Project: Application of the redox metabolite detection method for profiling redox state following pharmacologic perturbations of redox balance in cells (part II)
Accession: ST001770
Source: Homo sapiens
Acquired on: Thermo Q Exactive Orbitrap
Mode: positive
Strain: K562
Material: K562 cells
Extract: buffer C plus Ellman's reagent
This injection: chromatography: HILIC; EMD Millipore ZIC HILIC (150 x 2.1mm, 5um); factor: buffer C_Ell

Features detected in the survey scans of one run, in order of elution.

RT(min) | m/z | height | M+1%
4.91 | 126.022 | 4.3e5 | -
4.91 | 346.160 | 2.9e5 | -
4.91 | 255.097 | 2.2e5 | -
4.91 | 272.112 | 2.1e5 | -
4.91 | 168.032 | 2.0e5 | -
4.91 | 172.097 | 1.9e5 | -
4.91 | 367.005 | 1.9e5 | -
4.91 | 128.070 | 1.8e5 | -
4.91 | 313.175 | 1.8e5 | -
4.91 | 302.123 | 1.7e5 | -
4.91 | 355.005 | 1.7e5 | -
4.91 | 763.594 | 1.3e5 | -
4.91 | 475.952 | 1.2e5 | -
4.91 | 298.096 | 1.2e5 | -
4.91 | 812.974 | 1.1e5 | -
4.91 | 241.106 | 1.1e5 | -
4.91 | 300.201 | 7.9e4 | -
4.91 | 279.133 | 7.6e4 | -
4.91 | 84.619 | 6.9e4 | -
4.94 | 276.143 | 6.3e5 | -
4.94 | 201.123 | 1.4e5 | -
4.94 | 383.216 | 9.2e4 | -
4.98 | 156.065 | 6.2e5 | -
4.98 | 345.086 | 2.4e5 | -
4.98 | 174.076 | 2.3e5 | -
4.98 | 351.010 | 1.9e5 | -
4.98 | 512.140 | 1.1e5 | -
4.98 | 391.218 | 7.8e4 | -
4.98 | 744.552 | 7.8e4 | -
4.98 | 138.055 | 7.2e4 | -
5.01 | 144.065 | 6.2e5 | -
5.01 | 395.126 | 2.8e5 | -
5.01 | 218.102 | 1.7e5 | -
5.01 | 219.134 | 1.5e5 | -
5.01 | 158.096 | 1.1e5 | -
5.01 | 785.650 | 7.2e4 | -
5.01 | 80.020 | 5.9e4 | -
5.05 | 182.048 | 2.8e5 | -
5.05 | 139.098 | 2.7e5 | -
5.05 | 818.929 | 1.8e5 | -
5.05 | 381.110 | 1.5e5 | -
5.05 | 418.931 | 1.4e5 | -
5.05 | 272.160 | 1.3e5 | -
5.05 | 790.620 | 1.1e5 | -
5.05 | 808.582 | 1.1e5 | -
5.05 | 125.036 | 1.0e5 | -
5.05 | 325.142 | 9.2e4 | -
5.05 | 198.043 | 8.7e4 | -
5.05 | 204.087 | 8.7e4 | -
5.05 | 812.613 | 7.8e4 | -
5.05 | 692.556 | 7.0e4 | -
5.08 | 201.087 | 4.1e5 | -
5.08 | 733.555 | 4.1e5 | -
5.08 | 436.931 | 3.7e5 | -
5.08 | 90.548 | 2.5e5 | -
5.08 | 90.546 | 2.0e5 | -
5.08 | 188.091 | 2.0e5 | -
5.08 | 200.175 | 1.9e5 | -
5.08 | 382.033 | 1.9e5 | -
5.08 | 114.055 | 1.7e5 | -
5.08 | 444.031 | 1.5e5 | -
5.08 | 338.034 | 1.4e5 | -
5.08 | 496.938 | 1.1e5 | -
5.08 | 290.134 | 1.0e5 | -
5.08 | 263.160 | 9.9e4 | -
5.08 | 312.227 | 9.8e4 | -
5.08 | 90.659 | 8.3e4 | -
5.08 | 127.123 | 7.8e4 | -
5.08 | 333.334 | 7.6e4 | -
5.08 | 204.043 | 7.0e4 | -
5.08 | 874.896 | 6.9e4 | -
5.08 | 811.665 | 6.4e4 | -
5.12 | 161.038 | 1.9e5 | -
5.12 | 772.618 | 1.2e5 | -
5.12 | 450.932 | 9.2e4 | -
5.12 | 304.247 | 9.0e4 | -
5.12 | 169.133 | 4.9e4 | -
5.16 | 435.938 | 4.2e5 | -
5.16 | 178.086 | 4.0e5 | -
5.16 | 125.090 | 2.6e5 | -
5.16 | 210.196 | 2.0e5 | -
5.16 | 448.362 | 1.7e5 | -
5.16 | 208.063 | 1.6e5 | -
5.16 | 199.169 | 1.5e5 | -
5.16 | 464.373 | 1.1e5 | -
5.16 | 365.206 | 6.0e4 | -
5.16 | 244.117 | 5.7e4 | -
5.19 | 195.122 | 4.2e5 | -
5.19 | 427.073 | 3.1e5 | -
5.19 | 440.184 | 2.2e5 | -
5.19 | 330.059 | 2.0e5 | -
5.19 | 157.133 | 1.9e5 | -
5.19 | 240.142 | 1.8e5 | -
5.19 | 301.048 | 1.6e5 | -
5.19 | 339.344 | 1.5e5 | -
5.19 | 537.165 | 1.3e5 | -
5.19 | 426.168 | 1.3e5 | -
5.19 | 217.154 | 1.0e5 | -
5.19 | 316.149 | 1.0e5 | -
5.19 | 166.072 | 9.8e4 | -
5.19 | 174.039 | 9.0e4 | -
5.19 | 147.091 | 8.7e4 | -
5.19 | 168.065 | 8.5e4 | -
5.19 | 154.086 | 7.5e4 | -
5.19 | 403.304 | 6.2e4 | -
5.19 | 126.055 | 5.6e4 | -
5.23 | 262.164 | 7.0e5 | 15
5.23 | 139.123 | 2.8e5 | -
5.23 | 576.409 | 1.3e5 | -
5.23 | 285.199 | 1.3e5 | -
5.23 | 340.267 | 1.2e5 | -
5.23 | 399.249 | 1.1e5 | -
5.23 | 137.046 | 1.1e5 | -
5.23 | 294.053 | 7.6e4 | -
5.23 | 350.326 | 6.6e4 | -
5.23 | 323.015 | 5.9e4 | -
5.26 | 148.097 | 4.3e5 | -
5.26 | 332.330 | 3.0e5 | -
5.26 | 239.148 | 2.6e5 | -
5.26 | 83.060 | 1.6e5 | -
5.26 | 372.065 | 9.4e4 | -
5.26 | 164.044 | 7.9e4 | -
5.26 | 89.107 | 7.5e4 | -
5.26 | 183.112 | 7.2e4 | -
5.26 | 102.091 | 7.1e4 | -
5.26 | 194.140 | 6.0e4 | -
5.30 | 758.567 | 4.8e5 | -
5.30 | 271.037 | 3.1e5 | -
5.30 | 228.195 | 2.9e5 | -
5.30 | 386.988 | 2.5e5 | -
5.30 | 298.114 | 2.1e5 | -
5.30 | 217.097 | 1.9e5 | -
5.30 | 120.065 | 1.5e5 | -
5.30 | 632.044 | 1.5e5 | -
5.30 | 212.091 | 1.4e5 | -
5.30 | 172.169 | 1.3e5 | -
5.30 | 469.435 | 1.2e5 | -
5.30 | 116.107 | 1.2e5 | -
5.30 | 177.113 | 1.1e5 | -
5.30 | 174.112 | 1.1e5 | -
5.30 | 273.156 | 1.1e5 | -
5.30 | 142.086 | 9.6e4 | -
5.30 | 159.117 | 8.3e4 | -
5.30 | 163.086 | 7.8e4 | -
5.33 | 630.048 | 9.1e5 | -
5.33 | 787.602 | 6.0e5 | -
5.33 | 245.149 | 5.1e5 | -
5.33 | 258.108 | 4.6e5 | -
5.33 | 132.095 | 4.4e5 | -
5.33 | 138.102 | 3.5e5 | -
5.33 | 720.588 | 2.4e5 | -
5.33 | 163.133 | 2.0e5 | -
5.33 | 735.571 | 1.9e5 | -
5.33 | 123.091 | 1.7e5 | -
5.33 | 159.149 | 1.3e5 | -
5.33 | 132.084 | 1.2e5 | -
5.33 | 120.044 | 1.2e5 | -
5.33 | 784.582 | 1.2e5 | 58
5.33 | 853.889 | 1.2e5 | -
5.33 | 242.113 | 1.2e5 | -
5.33 | 512.205 | 1.1e5 | -
5.33 | 444.331 | 1.1e5 | -
5.33 | 150.055 | 1.1e5 | -
5.33 | 139.050 | 1.0e5 | -
5.33 | 195.101 | 1.0e5 | -
5.33 | 509.217 | 9.8e4 | -
5.33 | 294.180 | 9.2e4 | -
5.33 | 174.055 | 8.9e4 | -
5.33 | 90.091 | 8.3e4 | -
5.33 | 358.294 | 8.0e4 | -
5.33 | 500.042 | 8.0e4 | -
5.33 | 236.072 | 7.6e4 | -
5.33 | 98.984 | 5.7e4 | -
5.37 | 144.102 | 9.9e5 | -
5.37 | 203.102 | 8.4e5 | -
5.37 | 146.165 | 8.4e5 | 13
5.37 | 202.180 | 7.7e5 | -
5.37 | 92.110 | 6.9e5 | -
5.37 | 134.106 | 6.0e5 | -
5.37 | 746.603 | 5.5e5 | 57
5.37 | 111.055 | 5.5e5 | -
5.37 | 804.942 | 4.3e5 | -
5.37 | 782.960 | 3.5e5 | 39
5.37 | 136.076 | 3.5e5 | -
5.37 | 186.076 | 3.4e5 | -
5.37 | 226.180 | 3.3e5 | -
5.37 | 126.066 | 3.3e5 | -
5.37 | 129.066 | 3.2e5 | -
5.37 | 132.142 | 2.9e5 | -
5.37 | 122.096 | 2.8e5 | -
5.37 | 744.588 | 2.5e5 | -
5.37 | 759.570 | 2.4e5 | -
5.37 | 132.061 | 2.3e5 | -
5.37 | 243.170 | 2.2e5 | -
5.37 | 166.053 | 2.1e5 | -
5.37 | 704.577 | 2.1e5 | -
5.37 | 146.060 | 1.9e5 | -
5.37 | 813.682 | 1.9e5 | -
5.37 | 237.196 | 1.8e5 | -
5.37 | 554.334 | 1.7e5 | -
